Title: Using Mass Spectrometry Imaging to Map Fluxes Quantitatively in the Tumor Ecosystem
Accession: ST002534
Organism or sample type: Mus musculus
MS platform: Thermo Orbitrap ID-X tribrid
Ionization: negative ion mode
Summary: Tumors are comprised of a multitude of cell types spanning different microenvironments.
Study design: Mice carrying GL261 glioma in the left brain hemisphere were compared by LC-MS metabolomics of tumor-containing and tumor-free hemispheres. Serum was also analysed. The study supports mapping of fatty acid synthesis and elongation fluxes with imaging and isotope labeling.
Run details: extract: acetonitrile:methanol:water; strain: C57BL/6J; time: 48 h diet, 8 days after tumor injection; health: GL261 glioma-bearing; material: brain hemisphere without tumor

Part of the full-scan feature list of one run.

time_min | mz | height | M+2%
3.02 | 100.986 | 2.5e3 | -
3.02 | 292.892 | 2.4e3 | -
3.02 | 99.045 | 2.4e3 | -
3.02 | 794.555 | 2.4e3 | -
3.02 | 80.965 | 2.2e3 | -
3.02 | 320.062 | 2.2e3 | -
3.02 | 102.020 | 2.0e3 | -
3.02 | 91.030 | 2.0e3 | -
3.02 | 774.546 | 1.6e3 | -
3.02 | 663.571 | 1.6e3 | -
3.02 | 339.123 | 1.5e3 | -
3.02 | 339.927 | 1.4e3 | -
3.02 | 313.931 | 1.3e3 | -
3.05 | 254.016 | 1.4e4 | -
3.05 | 71.014 | 1.0e4 | -
3.05 | 119.035 | 9.4e3 | -
3.05 | 255.229 | 6.9e3 | -
3.05 | 99.020 | 2.9e3 | -
3.05 | 709.020 | 2.2e3 | -
3.05 | 338.896 | 1.8e3 | -
3.05 | 135.066 | 1.7e3 | -
3.08 | 131.035 | 1.0e4 | -
3.08 | 157.123 | 1.0e4 | -
3.08 | 276.932 | 8.0e3 | -
3.08 | 146.046 | 7.3e3 | -
3.08 | 328.045 | 7.0e3 | -
3.08 | 189.077 | 6.8e3 | -
3.08 | 369.061 | 6.8e3 | -
3.08 | 127.076 | 6.7e3 | -
3.08 | 78.959 | 6.6e3 | -
3.08 | 110.025 | 5.3e3 | -
3.08 | 79.030 | 3.2e3 | -
3.08 | 834.534 | 2.7e3 | -
3.08 | 82.030 | 2.2e3 | -
3.08 | 171.103 | 2.1e3 | -
3.08 | 137.035 | 1.9e3 | -
3.08 | 177.040 | 1.7e3 | -
3.11 | 143.035 | 1.5e4 | -
3.11 | 372.105 | 1.3e4 | -
3.11 | 243.057 | 9.2e3 | -
